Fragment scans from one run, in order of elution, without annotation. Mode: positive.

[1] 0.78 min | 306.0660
173.867|153
201.043|315
202.044|160
203.994|234
212.039|427
230.048|317
243.046|178
253.065|239
259.047|460
260.058|732
261.066|300
277.060|727
278.061|800
280.871|167
300.084|240
301.085|485
304.287|160
306.062|999

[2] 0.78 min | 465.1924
188.125|174
211.029|183
212.036|141
213.040|139
230.048|316
233.074|134
260.053|298
261.054|121
262.063|192
277.064|275
278.069|162
286.097|195
316.107|157
331.116|153
334.118|372
335.134|140
446.162|132
465.188|999

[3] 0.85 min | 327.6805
142.019|72
160.081|82
164.032|38
169.090|56
188.130|242
196.079|33
206.136|109
214.074|64
214.128|44
225.112|999
226.116|87
227.108|47
244.091|171
246.135|37
262.099|47
286.124|75
289.102|44
327.679|329

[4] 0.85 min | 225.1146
97.062|125
111.012|134
139.031|31
141.958|129
142.024|86
158.118|95
160.082|111
160.133|97
184.961|77
188.135|487
196.065|149
206.131|75
214.077|324
215.077|91
225.112|999

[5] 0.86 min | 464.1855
188.124|118
196.045|47
204.058|50
205.054|45
212.037|41
230.050|79
240.056|45
242.043|41
260.053|98
277.061|45
313.078|55
316.106|80
332.121|46
334.117|115
335.126|143
446.167|172
447.164|61
464.181|999

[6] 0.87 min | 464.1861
185.013|46
188.126|79
204.049|61
212.040|82
214.025|48
257.052|64
259.054|78
260.061|147
277.063|109
316.111|67
326.094|58
334.123|90
335.121|135
389.114|59
391.118|69
428.165|67
446.161|74
464.180|999

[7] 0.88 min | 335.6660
102.057|94
188.131|227
203.989|112
206.138|999
207.141|163
211.038|142
216.018|112
230.049|211
241.052|88
242.047|356
258.064|103
259.059|252
260.049|200
261.061|137
278.073|142
288.010|92
289.137|112
319.280|92

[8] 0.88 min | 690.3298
214.076|80
228.129|67
232.082|56
244.085|486
262.095|52
280.071|114
285.109|73
319.154|78
344.145|54
347.168|57
374.146|301
375.151|62
449.217|592
485.193|999
486.190|168
487.189|246
488.193|62
560.121|45

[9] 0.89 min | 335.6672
157.994|102
169.016|123
172.013|107
188.131|96
199.016|120
206.139|999
228.119|238
229.132|111
230.049|107
231.050|98
233.102|156
242.043|195
253.072|109
258.062|178
259.067|149
260.058|350
290.092|113
301.081|167

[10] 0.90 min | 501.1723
188.131|121
203.994|112
212.037|142
219.120|101
229.051|96
230.048|222
242.039|96
244.025|104
260.062|98
261.066|108
278.023|154
295.037|154
296.037|418
296.109|167
298.049|92
335.124|343
447.178|114
465.191|999

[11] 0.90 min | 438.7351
120.083|33
181.070|39
188.127|79
206.140|999
207.141|65
212.036|68
228.123|55
229.125|57
230.049|72
230.131|63
231.126|42
233.092|52
242.044|33
260.059|184
261.062|40
335.126|89
390.123|59
436.280|35

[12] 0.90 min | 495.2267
214.072|377
227.077|144
232.083|123
244.083|494
245.084|238
262.100|325
280.115|130
289.186|121
290.088|999
291.093|180
301.149|164
331.110|140
341.140|133
356.146|107
374.153|176
433.003|124
449.216|846
450.222|178

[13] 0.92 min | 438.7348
182.026|43
188.130|117
205.065|48
206.138|999
207.136|65
212.032|124
228.119|56
230.045|72
231.131|58
240.029|96
242.048|189
260.053|160
262.052|71
301.086|56
317.116|50
336.131|64
390.115|51
436.222|59

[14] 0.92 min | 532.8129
165.071|26
170.118|30
188.129|105
189.140|25
196.095|25
206.137|58
225.111|999
244.083|68
327.678|967
328.178|284
328.677|102
329.068|27
329.184|21
329.670|41
518.121|24

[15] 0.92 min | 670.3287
188.124|203
230.046|320
242.047|291
258.070|101
260.058|221
261.057|228
278.069|135
331.109|132
335.122|164
336.126|244
390.123|153
429.179|104
433.244|103
464.188|435
465.186|999
466.191|259
467.189|179
623.037|103

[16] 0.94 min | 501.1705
188.129|503
205.066|187
210.052|132
212.037|299
228.116|220
242.044|266
260.058|568
275.069|129
294.043|122
295.038|174
295.999|135
296.038|999
298.031|218
337.057|178
463.192|150
464.196|151
465.193|792
467.198|224

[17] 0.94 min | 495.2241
161.040|89
214.066|130
227.159|121
244.084|564
245.085|183
262.089|100
272.078|210
273.103|92
286.082|109
288.077|148
290.107|97
293.129|91
332.122|89
344.142|196
374.147|373
449.217|999
450.225|107
495.229|145

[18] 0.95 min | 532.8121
188.124|35
189.135|30
214.072|29
225.113|999
225.266|22
226.061|22
226.114|29
244.085|70
246.123|21
327.677|903
328.179|234
328.685|83
374.144|21

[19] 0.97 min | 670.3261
208.139|59
212.039|82
230.045|85
242.049|110
258.074|74
259.050|71
260.055|234
261.057|125
278.069|58
287.102|75
301.092|105
335.130|179
363.136|75
462.184|60
464.187|321
465.188|999
466.189|162
467.201|119

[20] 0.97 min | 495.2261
188.022|221
229.131|216
240.032|187
244.086|999
262.095|672
272.083|228
288.072|180
289.187|199
290.094|551
292.134|173
292.152|173
308.108|199
319.153|361
344.126|195
368.995|183
449.211|565
449.242|615
450.228|410

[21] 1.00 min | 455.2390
102.054|32
206.138|999
207.148|78
230.094|68
250.053|65
250.107|27
251.192|35
253.068|42
266.018|33
267.089|33
305.162|111
323.112|28
325.127|30
354.135|37
361.151|32
435.232|221
437.186|37
453.198|39

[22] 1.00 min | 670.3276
195.034|185
205.061|156
242.047|230
260.059|373
278.064|112
326.098|98
334.113|107
335.126|689
336.129|236
360.055|111
362.117|108
371.076|95
390.121|107
447.189|180
463.191|121
464.182|754
465.192|999
466.208|228

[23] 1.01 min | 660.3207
206.142|104
223.035|90
250.051|290
251.055|131
304.107|89
320.120|89
322.111|95
325.115|146
333.107|91
334.106|94
335.134|95
418.172|104
436.225|150
453.193|229
454.185|177
455.187|999
456.191|299
457.192|246

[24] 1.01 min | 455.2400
118.090|26
188.130|83
206.139|999
207.143|103
249.061|28
250.118|26
251.198|22
268.073|47
306.165|28
322.117|26
323.119|21
324.127|21
325.090|23
360.158|38
367.875|25
435.226|381
436.240|42
437.242|31

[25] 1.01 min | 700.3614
196.068|127
206.130|142
214.078|151
226.076|119
228.119|124
244.088|937
245.092|104
263.092|111
272.089|134
290.090|357
319.160|235
374.141|325
374.171|162
449.219|761
451.218|172
495.224|999
496.221|328
645.075|111

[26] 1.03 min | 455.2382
206.138|999
207.144|92
210.060|56
228.117|65
230.097|107
248.114|53
249.078|60
250.050|53
251.198|50
252.215|63
274.094|52
322.106|50
325.132|76
335.117|53
417.220|109
435.226|284
436.233|58
455.232|71

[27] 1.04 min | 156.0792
98.321|25
109.064|113
125.420|25
156.078|999

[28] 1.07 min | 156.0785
126.971|125
156.077|999

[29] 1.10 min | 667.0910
191.028|90
228.151|66
285.987|79
310.872|77
331.956|78
351.963|106
412.017|75
413.970|73
477.997|200
540.005|184
553.020|66
558.014|62
601.833|82
621.134|77
621.907|56
621.962|87
622.029|999
623.045|201

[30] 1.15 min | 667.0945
202.972|56
227.897|47
227.924|35
229.124|41
268.941|44
289.953|47
310.949|49
333.951|63
351.964|43
457.985|43
475.992|44
517.193|37
540.008|118
558.025|45
621.965|61
622.025|999
623.030|214
624.025|39

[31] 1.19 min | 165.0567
120.084|108
129.053|99
135.033|104
165.055|999

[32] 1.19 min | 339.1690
151.940|37
167.041|185
169.057|155
175.119|999
175.157|106
176.118|81
177.137|63
236.119|134
242.223|37
279.904|212
305.117|185
321.094|183
323.222|153

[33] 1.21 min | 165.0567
129.057|99
129.579|27
165.059|999

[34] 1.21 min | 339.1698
175.120|999
175.215|29
176.084|118
179.040|34
237.967|95
291.951|150
337.109|168

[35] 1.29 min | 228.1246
123.945|946
156.987|673
163.937|631
169.089|842
186.963|715
187.961|652
206.966|946
218.102|999

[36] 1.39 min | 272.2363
152.071|333
209.168|228
227.173|999
228.336|41

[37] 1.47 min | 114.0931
114.092|999

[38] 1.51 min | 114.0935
113.022|198
113.061|198
113.989|213
114.091|999

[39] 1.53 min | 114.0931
113.039|201
113.066|259
113.961|203
114.093|999

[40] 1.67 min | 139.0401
121.033|59
139.039|999

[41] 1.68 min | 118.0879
114.970|91
118.086|999

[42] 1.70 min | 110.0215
78.970|292
89.507|528
98.512|999

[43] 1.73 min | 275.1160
211.918|592
217.101|999
258.059|903
270.796|400

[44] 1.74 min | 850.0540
142.904|40
247.103|180
279.994|101
300.837|54
313.906|162
417.470|67
505.200|81
543.967|148
567.641|79
627.311|139
675.980|171
676.015|195
693.987|49
756.688|112
760.898|159
807.997|999
810.498|101
813.751|65

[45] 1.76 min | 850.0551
326.986|133
341.942|115
351.001|156
461.966|100
471.951|113
472.942|131
491.983|90
618.973|88
656.063|144
716.056|105
778.088|142
807.923|88
808.010|999
808.156|86
808.990|361
809.037|107
809.116|62
850.055|258

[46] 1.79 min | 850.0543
140.072|340
214.243|47
218.234|47
398.995|117
409.986|164
543.959|192
563.951|101
567.669|150
619.269|143
635.977|174
769.850|114
807.935|150
807.999|999
808.082|122
809.020|361
810.023|119
811.012|148
850.057|187

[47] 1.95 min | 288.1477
173.043|54
189.091|156
288.144|999

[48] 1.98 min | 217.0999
144.081|699
145.082|116
173.109|82
197.980|48
217.098|999

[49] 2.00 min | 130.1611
88.079|273
111.969|219
130.162|999

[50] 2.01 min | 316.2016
87.045|329
158.011|231
160.090|59
171.113|49
175.096|378
176.093|208
218.982|361
219.124|293
262.030|283
263.152|999
279.138|384
300.156|172
314.093|208

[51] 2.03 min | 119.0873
91.055|999
119.086|480

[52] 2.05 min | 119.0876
91.056|999
94.447|28
119.088|446

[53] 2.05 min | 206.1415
142.965|97
187.096|174
206.138|999

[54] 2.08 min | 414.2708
106.053|110
110.070|131
160.141|200
176.132|104
233.240|122
235.802|27
241.097|52
374.081|37
379.906|108
414.271|999

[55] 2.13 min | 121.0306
90.525|191
99.529|179
121.032|999

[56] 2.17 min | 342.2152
103.036|124
116.072|95
175.118|93
191.086|98
251.027|76
277.843|102
284.200|25
297.153|505
297.210|88
298.167|121
299.151|65
299.196|108
307.173|86
318.887|76
325.175|177
326.152|85
342.211|999

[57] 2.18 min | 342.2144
103.030|160
130.083|177
131.071|153
133.089|202
177.110|142
189.161|190
194.833|137
217.991|160
218.992|197
234.000|149
251.157|153
297.152|904
297.221|132
298.164|105
306.204|107
307.192|223
325.166|72
342.213|999

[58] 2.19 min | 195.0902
136.050|122
138.069|423
151.098|117
172.036|157
178.020|151
195.087|999

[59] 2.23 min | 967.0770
147.081|32
299.216|29
327.200|31
357.199|26
374.227|28
392.232|26
453.949|41
483.297|27
588.361|26
677.963|27
678.984|36
702.328|26
789.993|104
790.997|32
922.012|999
923.020|180
923.990|27
962.088|29

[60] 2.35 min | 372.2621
103.042|71
133.087|127
134.093|56
177.109|52
194.140|52
195.120|64
227.103|50
236.145|56
239.148|61
252.014|56
279.134|45
282.196|62
283.169|96
327.198|977
328.217|93
354.215|356
355.210|107
372.259|999

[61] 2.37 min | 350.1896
202.944|46
207.115|191
208.105|268
219.119|140
328.202|27
348.154|179
350.191|999

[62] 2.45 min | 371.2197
89.060|511
133.086|831
177.111|999
182.087|267
193.122|259
201.092|355
227.099|389
233.149|351
258.057|278
269.151|255
282.792|69
283.034|316
286.688|355
327.196|210
335.947|416
337.091|305

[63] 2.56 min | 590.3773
118.075|89
138.091|108
150.063|111
199.114|79
219.138|97
221.103|91
228.096|69
257.984|72
335.176|76
340.103|68
343.156|70
396.252|90
477.276|88
484.375|75
514.253|121
536.151|92
587.490|134
590.379|999

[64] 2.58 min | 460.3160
133.088|18
177.110|90
204.123|22
266.009|22
307.201|17
330.011|20
340.029|18
352.217|31
353.218|21
356.129|22
371.226|32
404.148|18
415.206|24
415.253|363
416.251|92
422.676|25
450.669|26
460.311|999

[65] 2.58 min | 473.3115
130.094|74
174.113|340
175.112|116
218.139|768
221.148|70
245.127|112
256.960|75
262.167|381
271.210|74
306.185|322
350.221|319
368.944|75
394.242|122
410.893|95
438.279|218
439.270|89
456.278|999
457.294|273

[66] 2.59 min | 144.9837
121.965|485
127.153|48
131.960|51
144.981|999

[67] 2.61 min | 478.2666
88.039|108
136.074|135
204.036|142
217.104|182
219.085|137
263.952|177
267.182|142
344.208|187
354.169|172
375.177|216
399.122|182
430.234|402
431.200|135
452.751|282
458.297|160
475.262|113
476.171|142
478.265|999

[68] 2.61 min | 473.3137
133.088|398
149.024|389
168.072|416
196.113|421
231.106|573
262.162|999
269.140|435
276.140|444
306.180|352
310.129|301
338.021|328
363.043|444
380.724|338
401.139|375
429.240|532
430.226|416
469.058|509
470.257|328

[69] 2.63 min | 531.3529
116.068|97
156.064|139
204.125|305
234.135|161
248.144|250
278.168|91
292.176|350
293.178|86
336.202|241
409.274|87
436.275|102
468.274|114
486.294|999
487.300|166
488.298|125
516.306|148
517.305|143
528.452|130

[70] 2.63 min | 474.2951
86.060|95
103.044|125
155.105|132
221.146|94
287.145|110
314.185|95
321.073|94
344.153|76
344.201|81
359.970|87
373.238|70
386.938|74
411.213|77
429.231|114
438.276|76
453.953|94
456.265|114
474.288|999

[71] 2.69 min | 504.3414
89.061|56
133.085|100
161.119|12
177.115|39
177.138|14
195.115|14
197.118|14
262.169|15
295.178|13
307.200|11
441.266|14
459.278|192
460.281|49
461.277|11
486.258|13
486.298|27
487.291|16
504.337|999

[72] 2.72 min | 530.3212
185.174|102
204.116|144
220.153|85
248.151|337
264.183|104
292.172|130
308.209|84
336.205|338
377.185|85
380.233|137
400.190|85
405.181|96
415.846|88
424.259|178
469.324|81
486.303|81
502.316|93
530.317|999

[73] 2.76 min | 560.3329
174.115|247
175.118|73
218.138|302
229.158|67
262.158|72
263.165|97
350.221|91
351.222|80
395.255|81
438.271|220
482.297|81
516.300|72
526.323|109
527.316|88
543.304|288
544.328|999
545.336|296
546.325|72

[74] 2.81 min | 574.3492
87.045|109
109.067|163
160.096|120
222.141|197
248.147|99
292.174|556
336.207|123
337.201|106
380.226|357
381.228|167
426.684|109
461.103|117
468.277|150
512.341|151
531.327|158
558.321|186
559.269|93
574.347|999

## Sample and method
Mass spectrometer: maXis
Preparation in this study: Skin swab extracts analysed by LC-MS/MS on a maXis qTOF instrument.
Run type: pooled QC
Data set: skin swabs
